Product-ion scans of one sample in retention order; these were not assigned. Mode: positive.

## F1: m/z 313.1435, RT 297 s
> 50 %: [91.0542; 149.0233; 313.1476]
20–50 %: [205.0881]
≤ 5 %: [88.1099; 102.1280; 192.9461; 221.1684; 296.2009]

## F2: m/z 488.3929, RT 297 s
> 50 %: [327.2529]
5–20 %: [88.1127; 169.0526; 277.2132; 428.3653; 439.3436; 471.3313]
≤ 5 %: [57.0782; 98.0813; 99.1156; 141.0510; 165.0988; 359.2052; 359.2127]

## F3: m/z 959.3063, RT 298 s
> 50 %: [959.3103]
20–50 %: [309.2762; 953.6328]
5–20 %: [133.0849; 177.1147; 310.2829; 415.2618; 547.3408; 652.5092; 740.5458; 953.9799]
≤ 5 %: [283.1750; 953.2968; 953.9619]

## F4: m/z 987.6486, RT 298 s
> 50 %: [987.6520]
20–50 %: [309.2781; 981.9749]
5–20 %: [310.2819; 981.6391; 982.3082]
≤ 5 %: [89.0619; 133.0844; 177.1170; 239.1495; 265.1663; 927.4658; 976.3067; 984.4968]

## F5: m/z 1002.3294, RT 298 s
> 50 %: [1002.3292]
20–50 %: [309.2761]
5–20 %: [310.2826; 996.6507; 996.9897]
≤ 5 %: [133.0858; 177.1080; 283.1825; 652.4286; 680.5169; 990.9679; 991.3208; 996.3010; 996.3421]

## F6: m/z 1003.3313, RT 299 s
> 50 %: [1003.3347]
20–50 %: [309.2792]
5–20 %: [310.2821; 997.6572; 997.9989]
≤ 5 %: [133.0870; 177.1085; 283.1832; 415.2603; 432.2725; 564.3705; 941.5079; 943.3947; 943.4709]

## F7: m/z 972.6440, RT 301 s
> 50 %: [972.6426]
20–50 %: [309.2795]
5–20 %: [966.9676; 967.3015]
≤ 5 %: [133.0847; 177.1129; 283.1779; 310.2842; 459.2816; 485.3541; 696.5396; 961.6334; 969.5413; 969.8610]

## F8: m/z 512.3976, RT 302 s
> 50 %: [327.2014; 407.3528; 435.3473]
20–50 %: [375.3288; 391.3578; 449.3659; 495.3751]
5–20 %: [125.0592; 133.0853; 335.3340; 379.3561; 389.3415; 417.3382; 421.3667]

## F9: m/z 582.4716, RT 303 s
> 50 %: [88.1130; 582.4693]
5–20 %: [547.5015; 564.4329]
≤ 5 %: [88.0768; 281.1923; 283.2694; 413.2613; 445.3775; 495.2596; 503.3805; 538.4563; 547.3478; 565.3026]

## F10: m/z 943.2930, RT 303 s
> 50 %: [943.2955]
20–50 %: [309.2793; 937.6200]
5–20 %: [937.9499]
≤ 5 %: [133.0854; 177.1129; 265.1605; 310.2843; 371.2437; 663.5178; 696.5115; 883.4792; 931.9244; 932.2772]

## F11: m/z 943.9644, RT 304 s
> 50 %: [943.9584]
20–50 %: [309.2779; 938.2866]
5–20 %: [310.2835; 937.9540; 938.6138]
≤ 5 %: [133.0839; 177.1127; 239.1478; 265.2539; 284.1812; 311.2876; 327.2056; 932.6062]

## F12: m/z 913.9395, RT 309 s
> 50 %: [913.9383]
20–50 %: [309.2794]
5–20 %: [133.0860; 600.4315; 601.4376; 902.5845; 908.2690; 908.5923]
≤ 5 %: [599.5014; 599.5110; 600.4594; 601.4569; 896.7342; 902.9308]

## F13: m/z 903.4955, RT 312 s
> 50 %: [626.5231]
5–20 %: [625.5200; 886.5540; 903.5062]

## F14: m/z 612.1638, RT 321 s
> 50 %: [281.0526; 355.0716; 612.1658]
20–50 %: [297.0832]
5–20 %: [207.0328; 223.0658; 299.0642; 371.1025; 373.0810; 595.1318]
≤ 5 %: [221.0811; 267.0020; 457.0065; 595.1602]

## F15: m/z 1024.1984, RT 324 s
> 50 %: [1024.2064]
5–20 %: [307.2626; 309.2789; 1015.6712; 1015.6922]
≤ 5 %: [177.1144; 310.2854; 653.5024; 677.4817; 800.5326; 827.5286; 961.4573; 993.3907; 1020.9219]

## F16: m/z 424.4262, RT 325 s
> 50 %: [239.1477; 407.3387]
20–50 %: [59.0636; 133.0839; 424.4226]
5–20 %: [88.1122; 89.0611; 337.2238; 355.2529; 364.2581]
≤ 5 %: [177.1095; 181.1615; 195.1310; 325.3348]

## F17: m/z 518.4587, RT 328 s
> 50 %: [518.4553]
20–50 %: [88.1134]
5–20 %: [100.1125; 307.1120; 431.3674; 476.2910; 483.3782]
≤ 5 %: [100.1173; 128.1206; 308.1157; 420.2400; 431.3450; 458.2733; 459.2361]

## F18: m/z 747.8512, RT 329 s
> 50 %: [309.2789; 747.8524]
5–20 %: [265.2533; 310.2823; 689.5736; 742.1755; 742.5055]
≤ 5 %: [133.0843; 177.1116; 184.0724; 265.1674; 415.2556; 689.5498; 742.2267]

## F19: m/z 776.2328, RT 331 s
> 50 %: [776.2362]
20–50 %: [355.0717; 371.1031; 445.1219]
5–20 %: [267.0005; 281.0516; 297.0829; 341.0199; 429.0908; 503.1108; 519.1442; 593.4545; 717.4493; 741.2007]

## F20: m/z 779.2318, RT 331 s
> 50 %: [779.2329]
5–20 %: [184.0736; 355.0714; 356.0722; 357.0676; 371.1047; 372.1036; 373.1016; 374.1014; 446.1223; 447.1227; 448.1192; 506.1046; 744.1982]

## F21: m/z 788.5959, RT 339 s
> 50 %: [730.5375; 788.5868]
5–20 %: [184.0730]

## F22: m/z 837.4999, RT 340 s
> 50 %: [837.4997]
20–50 %: [752.5194]
5–20 %: [165.0900; 430.3739; 693.4401; 779.5405]
≤ 5 %: [429.3723; 569.4528; 577.5215; 652.5389; 777.5043; 778.4819; 793.5313; 819.5624]

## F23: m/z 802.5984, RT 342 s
> 50 %: [619.4709; 743.4636]
5–20 %: [219.1743; 220.1777; 597.4904; 785.5327]
≤ 5 %: [146.9812; 184.0732]

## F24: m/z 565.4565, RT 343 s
> 50 %: [489.3922; 565.4569]
20–50 %: [429.3783]
5–20 %: [59.0633; 446.3683; 548.4142]
≤ 5 %: [100.1169; 177.0952; 303.2249; 370.3612; 487.3988; 489.3608]

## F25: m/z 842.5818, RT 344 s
> 50 %: [784.5787]
20–50 %: [184.0732; 783.4434; 783.4971; 824.5911]
5–20 %: [615.3608; 659.4999; 755.5396; 756.5648; 757.5493; 783.5479; 825.4340; 825.6339; 830.5870]

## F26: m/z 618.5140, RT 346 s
> 50 %: [618.5185]
20–50 %: [88.1127; 341.3095]
5–20 %: [155.0074; 228.2610; 583.3102; 583.3387]
≤ 5 %: [600.4752]

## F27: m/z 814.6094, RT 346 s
> 50 %: [756.5541]
5–20 %: [184.0722; 814.6036]
≤ 5 %: [631.4669; 755.4671]

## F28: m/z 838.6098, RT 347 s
> 50 %: [780.5533]
20–50 %: [838.6058]
5–20 %: [184.0731]

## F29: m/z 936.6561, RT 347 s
> 50 %: [936.6556]
5–20 %: [309.2781; 928.1534]
≤ 5 %: [133.0820; 184.0737; 227.2045; 719.4561; 725.5745; 778.5185; 878.5578; 892.5475; 901.5950; 928.0731; 928.1032]

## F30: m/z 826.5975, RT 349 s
> 50 %: [826.5961]
20–50 %: [768.5563; 808.5884]
5–20 %: [184.0734]
≤ 5 %: [436.3455; 524.3674; 527.2627; 627.5343; 643.4711; 767.4821; 767.5283; 823.9219]

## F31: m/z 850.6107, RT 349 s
> 50 %: [792.5550]
5–20 %: [184.0724]

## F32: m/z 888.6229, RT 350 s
> 50 %: [830.5710]
20–50 %: [628.5402; 888.6121]
5–20 %: [184.0729]
≤ 5 %: [341.3082; 627.5383]

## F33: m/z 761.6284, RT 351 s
> 50 %: [703.5754]
20–50 %: [184.0725]

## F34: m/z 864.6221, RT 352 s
> 50 %: [806.5703]
20–50 %: [864.6143]
5–20 %: [184.0733]

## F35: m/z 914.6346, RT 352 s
> 50 %: [856.5871; 914.6409]
20–50 %: [829.5579]
5–20 %: [184.0717; 309.2783; 489.3959; 654.5515; 770.4763; 906.1306]
≤ 5 %: [646.4848; 783.5771; 806.5702; 870.5379; 870.5854]

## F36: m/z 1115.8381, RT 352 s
> 50 %: [725.5562; 1115.8230]
5–20 %: [309.2850; 666.4757; 703.5642; 726.5538; 802.5358; 806.5628; 828.5721]
≤ 5 %: [667.4916; 803.5529; 804.5415; 804.5873; 805.5344]

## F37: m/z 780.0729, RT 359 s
> 50 %: [184.0727]
20–50 %: [596.4702; 720.4639]
5–20 %: [595.4612; 721.4724; 728.5254; 754.5147; 755.5435; 757.5491]
≤ 5 %: [574.4935; 597.4713; 696.4767; 752.5757; 778.0901]

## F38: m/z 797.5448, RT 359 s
> 50 %: [184.0727; 766.5364]
20–50 %: [790.5403]
5–20 %: [185.0776; 186.0781; 583.4771; 625.5142; 645.4867; 707.4588; 769.4736; 778.5381; 782.5767; 788.5672; 789.5930]

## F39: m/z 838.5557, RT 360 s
> 50 %: [780.5578]
20–50 %: [653.5514]
5–20 %: [184.0729; 753.5869; 778.5075; 779.5114; 804.5469; 828.5524]
≤ 5 %: [502.3243; 604.5307; 627.5442; 655.5208; 778.5523; 805.5493]

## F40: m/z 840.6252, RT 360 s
> 50 %: [782.5702]
20–50 %: [184.0732]
5–20 %: [657.4857; 781.4807]

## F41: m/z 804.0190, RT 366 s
> 50 %: [782.5716; 783.5741; 784.5799]
20–50 %: [184.0733]
5–20 %: [185.0754]
≤ 5 %: [413.2662; 621.4910; 745.4764; 758.5768]

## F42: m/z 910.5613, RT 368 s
> 50 %: [828.5518; 910.5574]
5–20 %: [645.4888; 769.4771; 809.5820]
≤ 5 %: [184.0747; 806.5749; 808.5803]

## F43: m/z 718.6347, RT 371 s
> 50 %: [184.0727]
20–50 %: [185.0757]
5–20 %: [124.9996; 700.5839]
≤ 5 %: [86.0977; 716.3035]

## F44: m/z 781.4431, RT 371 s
> 50 %: [184.0725; 722.4803; 758.5674]
20–50 %: [598.4883]
5–20 %: [146.9805; 576.5076; 597.4832; 621.4843; 721.4750; 745.4756]

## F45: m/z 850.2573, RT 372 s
> 50 %: [850.2516]
20–50 %: [355.0699; 371.1017]
5–20 %: [281.0494; 341.0186; 429.0893; 445.1203; 782.5677; 790.5019; 815.2125]
≤ 5 %: [223.0663; 297.0822; 503.1111; 519.1352]

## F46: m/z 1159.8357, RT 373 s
> 50 %: [1159.8344]
5–20 %: [184.0722; 758.5674; 780.5450; 782.5718; 783.5720; 804.5351]
≤ 5 %: [579.5419; 580.5251; 717.5692; 718.5925; 720.5453; 780.5652; 781.5743]

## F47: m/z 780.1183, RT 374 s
> 50 %: [184.0728; 758.5714; 759.5737; 760.5762]
5–20 %: [185.0755; 597.4847; 721.4782]

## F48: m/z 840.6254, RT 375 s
> 50 %: [782.5700]
20–50 %: [840.6207]
5–20 %: [184.0728]

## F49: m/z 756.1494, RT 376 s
> 50 %: [184.0734]
5–20 %: [185.0822; 579.5425]

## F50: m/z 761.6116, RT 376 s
> 50 %: [184.0729]
20–50 %: [185.0758; 186.0775]
≤ 5 %: [124.9994; 187.0799; 759.1500]

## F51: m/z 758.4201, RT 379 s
> 50 %: [184.0728]
20–50 %: [756.1541]
5–20 %: [125.0000; 184.9619; 496.3416]
≤ 5 %: [86.0976; 184.8561; 185.1676; 478.3298; 502.3305; 575.5045]

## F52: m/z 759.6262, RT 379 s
> 50 %: [184.0729]
20–50 %: [185.0754]
5–20 %: [125.0000; 757.1537]
≤ 5 %: [86.0977; 184.9623; 496.3415; 497.3449; 576.5060]

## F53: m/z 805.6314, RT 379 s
> 50 %: [184.0731; 622.4882; 746.4807; 784.5874; 785.5908]
20–50 %: [780.5527]
5–20 %: [600.5073; 621.4869; 647.5009; 721.4838; 745.4791; 759.5790; 771.4913; 783.5748]

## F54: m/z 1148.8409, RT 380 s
> 50 %: [758.5712; 780.5552; 1148.8416]
20–50 %: [759.5739; 781.5580]
5–20 %: [184.0732]
≤ 5 %: [721.4743; 722.4833; 746.5718; 747.5765; 784.5864]

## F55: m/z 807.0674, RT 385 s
> 50 %: [184.0730; 623.5024; 747.4979]
20–50 %: [807.0695]
5–20 %: [146.9818; 601.5211; 624.5050; 748.5045; 782.5721; 783.5834; 784.5901; 785.5927; 804.5549; 805.5599]

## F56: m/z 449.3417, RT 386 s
> 50 %: [59.0628; 449.3401]
5–20 %: [350.3363]
≤ 5 %: [348.1936]

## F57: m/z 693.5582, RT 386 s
> 50 %: [693.5632]
20–50 %: [184.0720]
≤ 5 %: [185.0760; 658.3528]

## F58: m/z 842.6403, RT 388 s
> 50 %: [784.5859]
5–20 %: [184.0730; 659.5010; 783.4950]

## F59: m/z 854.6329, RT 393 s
> 50 %: [796.5873]
20–50 %: [854.6398]
5–20 %: [184.0735]
≤ 5 %: [767.5801]

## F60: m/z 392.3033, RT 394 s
> 50 %: [149.0234; 150.0266]
5–20 %: [167.0344; 168.0373; 280.1640]
≤ 5 %: [57.0726; 71.0871; 113.1328; 262.1529; 279.1608]

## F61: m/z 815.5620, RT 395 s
> 50 %: [756.5068]
20–50 %: [184.0729; 632.5115]
5–20 %: [755.5103; 757.5637; 757.6190; 795.5624; 796.5878; 797.5953; 798.5992]
≤ 5 %: [526.3345; 610.5309; 775.4576; 810.5809]

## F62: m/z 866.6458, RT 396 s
> 50 %: [808.5870]
5–20 %: [184.0733]

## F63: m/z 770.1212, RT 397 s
> 50 %: [184.0732]
20–50 %: [756.5571]
5–20 %: [185.0768; 757.5590]
≤ 5 %: [124.9996; 166.0647; 573.4914; 697.4804; 734.5716; 735.5967; 759.5895; 760.5912; 762.5923; 768.3109]

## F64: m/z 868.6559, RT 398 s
> 50 %: [810.6028]
20–50 %: [868.6551]
5–20 %: [184.0737]

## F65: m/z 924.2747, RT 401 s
> 50 %: [924.2714]
20–50 %: [355.0709; 371.1025]
5–20 %: [281.0526; 341.0183; 429.0896; 445.1195; 889.2375]
≤ 5 %: [221.0841; 223.0653; 266.9986; 297.0837; 503.1074; 519.1370]

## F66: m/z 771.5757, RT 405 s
> 50 %: [184.0733; 760.5889]
5–20 %: [185.0761; 599.5054; 723.4991]
≤ 5 %: [504.3414; 630.5477; 762.5959; 769.1469]

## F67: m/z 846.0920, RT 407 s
> 50 %: [834.6040; 835.6072; 846.0853]
20–50 %: [184.0738; 787.6060]
5–20 %: [673.5250; 674.5204; 797.5084; 798.5125; 833.5919]
≤ 5 %: [550.3359; 774.5186; 783.5600; 832.5832]

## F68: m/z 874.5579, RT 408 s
> 50 %: [787.6035; 874.5663]
5–20 %: [184.0737; 786.6000; 815.4866]

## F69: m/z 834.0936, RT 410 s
> 50 %: [184.0732]
20–50 %: [650.5198]
5–20 %: [774.5108; 810.5967; 811.6094; 832.5820]
≤ 5 %: [124.9991; 649.5221; 651.5261; 775.5154; 831.9036; 831.9471; 834.0891]

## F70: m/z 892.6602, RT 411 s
> 50 %: [834.6018]
5–20 %: [184.0741; 526.3317; 810.5797]
≤ 5 %: [608.3154; 697.4504; 832.5820]

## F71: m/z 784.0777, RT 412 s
> 50 %: [184.0722]
5–20 %: [125.0020; 185.0775]
≤ 5 %: [86.1017; 780.5713]

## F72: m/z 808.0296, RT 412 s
> 50 %: [786.6039; 787.6069]
20–50 %: [184.0736; 788.6080]
≤ 5 %: [185.0778; 749.5073]

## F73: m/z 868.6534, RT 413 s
> 50 %: [810.6053]
20–50 %: [868.6573]
5–20 %: [184.0736]

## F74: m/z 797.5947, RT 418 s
> 50 %: [786.6031]
20–50 %: [184.0731]
5–20 %: [625.5190; 749.5123]
≤ 5 %: [185.0760; 603.5338; 628.5400; 656.5614; 787.6094]

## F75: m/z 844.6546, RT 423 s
> 50 %: [786.6033]
20–50 %: [844.6551]
5–20 %: [184.0735]

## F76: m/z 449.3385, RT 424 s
> 50 %: [59.0627; 449.3421]
5–20 %: [350.3437]
≤ 5 %: [177.0801]

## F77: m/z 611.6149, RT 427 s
> 50 %: [59.0631; 534.5258]
20–50 %: [264.2692; 535.5331; 552.5367]
5–20 %: [60.0653; 516.5143]
≤ 5 %: [252.2702; 265.2729; 282.2812; 517.5167; 594.5102]

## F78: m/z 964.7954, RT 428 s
> 50 %: [574.5198; 964.7976]
5–20 %: [413.2661]

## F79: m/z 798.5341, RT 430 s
> 50 %: [184.0737; 391.2848; 798.5341]
20–50 %: [755.5028; 762.6066; 784.5859]
5–20 %: [149.0229; 185.0771; 186.0804; 279.1577; 657.5234; 739.4653; 739.5002; 775.5244]

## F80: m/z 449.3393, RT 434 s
> 50 %: [59.0622; 449.3380]
≤ 5 %: [350.3375]

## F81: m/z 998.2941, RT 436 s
> 50 %: [998.2913]
20–50 %: [429.0897]
5–20 %: [355.0685; 371.1000; 445.1200; 503.1052; 519.1495; 963.2828]
≤ 5 %: [266.9977; 281.0515; 297.0772; 341.0136; 341.0270; 415.0415]

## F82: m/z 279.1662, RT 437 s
> 50 %: [98.9761; 159.0328]
20–50 %: [149.0234; 158.9964; 201.0461; 219.0905]
5–20 %: [219.0537]
≤ 5 %: [54.9893; 121.0292; 205.0851]

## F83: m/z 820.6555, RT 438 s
> 50 %: [762.6028]
5–20 %: [184.0729]

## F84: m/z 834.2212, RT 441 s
> 50 %: [834.2192]
20–50 %: [184.0729; 355.0700; 371.1016]
5–20 %: [281.0508; 341.0182; 429.0862; 445.1193; 650.5856; 651.5316; 651.5849; 774.5809; 775.5251; 775.5752]

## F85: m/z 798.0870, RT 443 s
> 50 %: [784.5845; 785.5891; 798.0948]
20–50 %: [184.0730; 788.6242]
5–20 %: [601.5191; 627.5305; 725.5156; 751.5329; 752.5278; 762.6007; 785.6603; 786.6010; 789.6213]

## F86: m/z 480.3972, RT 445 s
> 50 %: [88.1137; 480.3982]
20–50 %: [89.1164]
5–20 %: [372.9689]
≤ 5 %: [90.1167; 98.0995; 177.0941; 196.1344; 207.0340; 223.0663; 281.0544; 463.1441; 463.3613; 463.4518]

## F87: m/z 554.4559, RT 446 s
> 50 %: [369.3526]
20–50 %: [554.4570]
≤ 5 %: [147.1173; 161.1322; 175.1487; 189.1598; 217.1952; 233.2288; 273.2681; 287.2704; 370.3538; 370.3648; 371.1060; 537.4314]

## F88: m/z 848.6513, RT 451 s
> 50 %: [790.6280]
20–50 %: [184.0737; 789.4879]
5–20 %: [665.5489; 761.5976; 789.5518; 789.6104; 810.6110; 836.5963; 836.6285]
≤ 5 %: [577.5175; 777.4609; 789.6430; 837.6328]

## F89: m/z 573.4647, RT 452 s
> 50 %: [573.4687]
5–20 %: [59.0621; 538.4895; 556.4265]
≤ 5 %: [184.0719; 205.0790; 300.2715; 313.2807; 314.2804; 356.2843; 413.2605; 440.4008; 538.5488; 556.4098]

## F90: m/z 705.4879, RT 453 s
> 50 %: [705.4783]
5–20 %: [184.0776; 313.2784; 314.2793; 605.4725]
≤ 5 %: [59.0628; 184.0681; 294.3144; 308.3092; 369.3552; 564.5362]

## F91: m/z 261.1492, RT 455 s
> 50 %: [98.9753; 141.0389]
20–50 %: [140.9551; 159.0321; 201.1245]
5–20 %: [54.9833; 99.9740; 99.9813; 101.0090; 140.9999; 158.9986; 200.9694]

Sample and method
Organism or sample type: Rattus norvegicus
Run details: method: RP LC-QTOF; material: plasma
Study: Metabolomics Workbench ST000759 - GNPS - Age and exercise effect on metabolomics in rats
Keywords: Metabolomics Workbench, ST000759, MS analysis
